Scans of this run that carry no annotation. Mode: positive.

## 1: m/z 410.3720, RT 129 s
- 410.374,1000
- 393.316,19
- 393.227,94
- 352.322,22
- 279.158,40
- 261.148,28
- 167.034,29
- 149.023,262
- 59.063,484

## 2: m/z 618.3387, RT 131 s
- 618.341,1000
- 531.274,330
- 411.179,25
- 397.200,60
- 307.117,14
- 263.129,44
- 133.066,24
- 119.086,104
- 88.077,102

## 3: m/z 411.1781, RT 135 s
- 411.174,131
- 351.220,36
- 310.163,39
- 217.018,1000
- 150.025,34
- 133.064,69

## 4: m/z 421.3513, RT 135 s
- 386.365,59
- 379.231,116
- 368.328,229
- 361.243,57
- 361.224,57
- 356.092,56
- 326.040,365
- 314.001,554
- 312.236,158
- 282.020,200
- 239.146,1000
- 215.149,131
- 195.033,125
- 184.123,162
- 177.111,40
- 176.151,158
- 155.009,111
- 145.100,143
- 133.092,69
- 133.084,52
- 121.099,33
- 88.077,140
- 81.072,54
- 59.062,34

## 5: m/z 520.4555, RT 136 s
- 520.454,1000
- 503.303,199
- 460.190,83
- 369.183,15
- 296.191,13
- 184.077,21
- 100.113,151

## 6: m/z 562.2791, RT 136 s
- 562.276,295
- 531.272,52
- 520.252,39
- 502.258,1000
- 501.160,36
- 459.229,45
- 459.212,110
- 441.206,950
- 161.960,49

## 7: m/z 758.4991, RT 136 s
- 758.494,752
- 741.505,40
- 705.468,36
- 502.257,1000
- 459.219,105
- 441.208,842

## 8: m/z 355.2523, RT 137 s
- 313.203,125
- 295.194,1000

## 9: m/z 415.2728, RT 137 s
- 355.217,194
- 313.205,98
- 295.194,1000

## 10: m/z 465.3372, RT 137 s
- 463.836,33
- 447.304,608
- 391.279,150
- 311.313,615
- 310.310,94
- 293.303,1000
- 292.299,134
- 173.022,38
- 155.011,32

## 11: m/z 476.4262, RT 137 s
- 476.433,890
- 459.279,72
- 416.286,62
- 416.245,71
- 374.255,39
- 374.236,62
- 364.178,32
- 356.264,44
- 356.219,545
- 355.216,175
- 314.205,169
- 313.202,104
- 296.197,1000
- 295.195,498
- 174.147,31
- 100.112,222
- 98.976,38

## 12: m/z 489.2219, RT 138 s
- 489.223,1000
- 487.659,31
- 471.325,11
- 471.290,15
- 446.268,149
- 445.263,43
- 369.232,50
- 359.273,40
- 294.996,54
- 294.973,18
- 250.990,52
- 232.983,346
- 195.036,52
- 148.891,38
- 146.876,46

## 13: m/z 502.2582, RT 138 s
- 459.252,119
- 459.224,212
- 441.986,106
- 441.250,42
- 441.210,1000
- 405.348,81
- 339.293,37
- 121.064,66
- 100.110,75

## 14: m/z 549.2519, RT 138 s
- 532.277,1000
- 489.221,70
- 412.184,43
- 398.205,84
- 397.201,33
- 264.131,49
- 263.127,67
- 133.065,54
- 120.089,100
- 119.086,280

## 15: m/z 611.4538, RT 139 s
- 611.459,242
- 569.465,35
- 551.433,856
- 491.222,58
- 483.288,60
- 355.216,130
- 313.206,131
- 295.195,1000

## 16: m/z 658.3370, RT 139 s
- 605.410,49
- 599.311,48
- 481.367,130
- 464.315,398
- 459.294,41
- 292.304,51
- 195.035,1000
- 133.085,42
- 116.969,100

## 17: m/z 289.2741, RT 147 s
- 272.237,71
- 272.216,213
- 271.241,71
- 260.900,69
- 254.217,257
- 236.212,396
- 229.040,341
- 218.203,63
- 189.124,413
- 188.027,177
- 169.049,168
- 149.093,616
- 146.927,573
- 125.003,192
- 121.103,95
- 113.059,183
- 107.071,1000
- 97.992,128
- 97.065,85
- 93.073,249
- 89.065,81
- 85.099,476
- 59.064,182
- 57.071,292

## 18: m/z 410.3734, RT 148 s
- 410.372,788
- 393.313,52
- 393.229,352
- 336.187,40
- 328.230,66
- 321.211,66
- 279.163,77
- 261.149,88
- 172.147,58
- 167.034,77
- 155.116,87
- 149.023,1000
- 115.075,37
- 113.133,46
- 100.113,41
- 71.088,53
- 59.063,247

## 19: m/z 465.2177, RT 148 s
- 465.212,137
- 447.302,457
- 405.212,267
- 405.080,70
- 403.210,231
- 391.279,125
- 361.203,341
- 347.305,79
- 345.212,64
- 331.146,1000
- 313.124,56
- 311.312,479
- 310.312,202
- 299.113,43
- 293.301,661
- 292.299,198
- 281.111,98
- 251.146,108
- 237.162,143
- 236.163,73
- 235.146,959
- 223.148,146
- 220.123,473
- 205.104,45
- 197.071,70
- 195.038,65
- 165.047,45
- 129.073,55

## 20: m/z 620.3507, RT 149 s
- 620.357,1000
- 585.416,45
- 585.326,87
- 567.309,104
- 562.325,81
- 555.260,65
- 546.361,73
- 540.445,44
- 533.284,272
- 525.225,82
- 516.240,81
- 500.275,58
- 500.257,138
- 479.375,63
- 428.382,104
- 427.273,74
- 426.366,76
- 426.355,90
- 415.238,87
- 413.192,51
- 397.220,59
- 371.289,41
- 336.181,46
- 309.136,50
- 237.163,77
- 227.130,128
- 119.087,66
- 88.076,78

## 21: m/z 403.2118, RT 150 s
- 403.213,1000
- 343.196,145
- 342.966,22
- 321.211,197
- 262.175,13
- 259.153,9
- 217.017,17
- 180.195,16
- 100.111,12
- 69.085,7

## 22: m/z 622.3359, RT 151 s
- 622.337,783
- 562.329,48
- 506.290,93
- 482.310,36
- 428.372,1000
- 428.309,112
- 369.298,35
- 162.947,40
- 104.107,39

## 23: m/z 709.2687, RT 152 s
- 709.266,911
- 453.185,55
- 445.021,143
- 427.010,1000
- 324.905,96
- 232.980,60
- 146.876,31

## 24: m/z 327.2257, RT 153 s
- 327.228,1000
- 310.281,32
- 298.247,13
- 251.043,31
- 243.095,16
- 233.040,28
- 228.091,31
- 215.031,49
- 171.077,7
- 168.055,15
- 153.067,32
- 152.061,35
- 151.052,6
- 100.117,15
- 98.983,8
- 77.040,10
- 62.063,34
- 59.061,8

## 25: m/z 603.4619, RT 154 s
- 603.466,784
- 339.221,113
- 321.211,1000

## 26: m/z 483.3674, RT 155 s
- 465.317,329
- 422.276,98
- 342.308,1000
- 341.306,116
- 311.313,101

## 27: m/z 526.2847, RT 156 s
- 526.284,908
- 509.395,68
- 508.361,530
- 465.234,582
- 449.278,96
- 354.306,38
- 343.318,70
- 341.302,265
- 327.205,277
- 258.113,57
- 195.034,60
- 186.080,234
- 185.074,314
- 184.073,1000
- 167.978,49
- 155.012,57
- 133.085,82
- 125.000,59
- 106.113,82
- 105.111,140
- 104.107,184
- 89.059,48
- 86.098,51

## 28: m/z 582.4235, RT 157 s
- 582.427,246
- 526.186,48
- 524.367,1000
- 522.265,103
- 520.274,156
- 483.341,46
- 483.320,60
- 459.219,121
- 397.362,30
- 342.316,33
- 195.046,57
- 184.072,179
- 104.108,53

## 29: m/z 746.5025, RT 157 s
- 746.502,1000
- 744.109,15
- 711.429,15
- 617.324,14
- 615.471,14
- 570.361,13
- 569.358,10
- 569.329,60
- 559.398,13
- 553.340,158
- 551.315,19
- 547.348,13
- 543.244,29
- 447.287,17
- 443.261,12
- 415.242,17
- 415.218,20
- 415.183,11
- 399.237,226
- 397.221,53
- 383.239,58
- 381.225,59
- 326.235,10
- 245.147,13
- 229.143,11
- 227.129,113
- 171.098,23
- 155.106,27

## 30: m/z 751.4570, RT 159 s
- 751.458,1000
- 749.437,21
- 749.050,32
- 715.434,55
- 705.459,94
- 677.467,17
- 638.303,29
- 638.040,15
- 637.347,30
- 621.356,17
- 609.320,116
- 593.329,190
- 565.340,38
- 564.333,18
- 549.300,35
- 536.330,37
- 521.309,38
- 521.256,20
- 505.314,17
- 480.232,23
- 465.241,14
- 452.236,31
- 437.215,26
- 421.224,62
- 393.220,34
- 368.131,18
- 309.131,37
- 265.141,18

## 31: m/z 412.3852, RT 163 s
- 412.391,1000
- 395.208,58
- 353.269,379
- 352.321,41
- 352.062,163
- 293.002,136
- 232.980,133
- 218.022,139
- 217.017,121
- 148.888,44
- 100.112,259
- 59.062,568

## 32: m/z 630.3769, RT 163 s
- 630.376,1000
- 531.274,557
- 437.256,25
- 411.183,32
- 397.197,57
- 307.121,31
- 263.129,65
- 235.152,21
- 133.066,33
- 119.086,149
- 100.114,103

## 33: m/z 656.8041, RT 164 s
- 656.807,49
- 640.315,84
- 639.310,1000
- 637.304,192
- 583.245,443
- 582.246,120
- 581.243,70
- 527.184,88
- 526.183,51

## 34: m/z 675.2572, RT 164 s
- 675.258,1000
- 658.438,96
- 640.417,32
- 639.414,16
- 602.397,31
- 602.372,115
- 584.364,74
- 583.377,22
- 546.316,331
- 545.308,141
- 528.301,209
- 527.305,59
- 490.248,157
- 489.247,71
- 472.241,111
- 471.239,85
- 434.193,87
- 433.219,21
- 433.182,53
- 416.173,71
- 415.173,73
- 380.250,12
- 324.189,118
- 323.185,137
- 268.125,46
- 267.124,114
- 219.177,14
- 163.111,13

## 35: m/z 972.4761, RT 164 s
- 972.481,166
- 654.332,249
- 637.305,1000
- 581.243,163

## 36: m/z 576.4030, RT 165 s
- 576.409,746
- 541.381,52
- 531.304,74
- 531.271,90
- 411.285,31
- 399.237,39
- 383.243,1000
- 229.143,111
- 184.079,34
- 155.105,91
- 119.084,44

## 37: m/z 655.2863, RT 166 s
- 638.305,1000
- 637.303,67
- 582.244,406
- 581.242,113
- 526.182,111
- 525.179,48

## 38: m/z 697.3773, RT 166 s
- 638.309,42
- 637.301,1000
- 581.240,282
- 525.178,66
- 59.062,46

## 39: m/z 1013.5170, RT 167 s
- 1013.516,327
- 953.505,35
- 821.919,65
- 736.412,766
- 683.567,59
- 683.540,218
- 683.343,61
- 659.280,84
- 654.332,324
- 638.298,38
- 637.303,1000
- 581.253,83
- 581.236,81
- 377.324,150
- 376.319,176
- 353.267,342

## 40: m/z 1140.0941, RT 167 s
- 975.461,146
- 975.421,88
- 974.954,1000
- 974.489,57
- 659.285,623
- 654.340,82
- 654.316,162
- 638.298,100
- 637.300,839
- 582.247,32
- 581.249,53
- 525.176,35

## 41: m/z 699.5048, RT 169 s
- 699.508,1000
- 659.284,28
- 639.487,186
- 639.309,149
- 638.302,27
- 625.470,333
- 607.461,276
- 583.251,56
- 551.429,26
- 534.375,48
- 508.363,18
- 492.380,32
- 461.277,49
- 429.249,50
- 387.241,266
- 383.239,21
- 369.297,35
- 369.240,538
- 313.202,27
- 295.194,357

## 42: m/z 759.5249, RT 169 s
- 759.528,790
- 699.505,394
- 625.470,89
- 607.459,84
- 429.252,1000
- 387.240,65
- 369.231,113
- 313.204,43
- 295.194,321

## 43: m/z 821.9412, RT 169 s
- 699.525,46
- 660.291,33
- 659.288,1000
- 656.816,215
- 656.796,119
- 654.341,228
- 654.314,70
- 637.301,819
- 595.375,32
- 581.265,52
- 581.239,223
- 429.253,114
- 313.209,38
- 295.198,80

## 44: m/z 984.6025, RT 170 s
- 984.611,58
- 654.331,520
- 637.304,1000
- 581.240,111

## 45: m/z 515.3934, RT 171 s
- 515.394,819
- 455.258,88
- 455.217,59
- 387.268,49
- 387.240,181
- 353.262,67
- 350.258,1000
- 321.213,95
- 313.207,81
- 295.197,211
- 231.141,62
- 223.047,80
- 217.009,50
- 131.003,37

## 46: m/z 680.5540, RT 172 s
- 515.396,944
- 495.408,48
- 387.240,48
- 350.317,366
- 350.258,758
- 349.315,578
- 348.311,317
- 333.292,632
- 332.288,1000
- 331.284,725
- 315.280,320
- 314.277,657
- 313.273,556
- 295.191,38
- 257.242,31
- 241.240,35
- 240.239,109
- 239.236,87
- 231.142,55
- 184.072,52

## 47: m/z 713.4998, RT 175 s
- 713.509,1000
- 696.535,32
- 696.490,172
- 696.443,89
- 678.464,349
- 653.497,53
- 653.379,29
- 653.252,31
- 640.447,65
- 637.297,43
- 549.193,76
- 524.368,33
- 519.297,59
- 510.379,71
- 509.385,49
- 508.382,32
- 507.366,58
- 492.400,45
- 492.359,37
- 429.251,52
- 414.248,50
- 414.216,69
- 413.217,67
- 397.217,80
- 353.270,30
- 335.217,37
- 325.266,35
- 227.125,37

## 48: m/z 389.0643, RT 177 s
- 389.064,62
- 371.053,196
- 195.036,1000
- 134.978,40
- 116.968,284

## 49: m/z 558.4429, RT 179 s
- 558.439,1000
- 541.289,33
- 541.262,208
- 541.230,65
- 523.401,385
- 500.416,63
- 500.374,142
- 493.018,62
- 485.202,31
- 475.020,123
- 469.223,30
- 462.983,30
- 444.985,45
- 373.105,54
- 358.069,80
- 343.027,52
- 285.028,36
- 271.002,23
- 241.143,55
- 195.041,20
- 73.046,18
- 59.064,143

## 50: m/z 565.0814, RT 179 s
- 565.073,73
- 505.279,244
- 504.276,83
- 466.322,79
- 461.239,37
- 448.315,39
- 444.230,143
- 443.219,77
- 371.221,30
- 371.054,1000
- 329.007,140
- 294.317,33
- 252.957,33
- 195.037,278

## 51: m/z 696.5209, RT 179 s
- 696.515,1000
- 679.511,55
- 679.484,183
- 679.456,21
- 664.494,57
- 664.455,42
- 661.473,56
- 643.428,28
- 581.556,13
- 581.529,13
- 510.302,87
- 507.382,68
- 507.358,49
- 383.250,86
- 309.278,400
- 279.231,18
- 184.072,45
- 133.088,38
- 89.061,16
- 59.062,46

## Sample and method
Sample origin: Mus musculus
Sample: method: QTOF positive mode; strain: BTBR; genotype: wild type; material: sciatic nerve; treatment: high-fat diet (54% kcal lard); time: 36 weeks of age
Project: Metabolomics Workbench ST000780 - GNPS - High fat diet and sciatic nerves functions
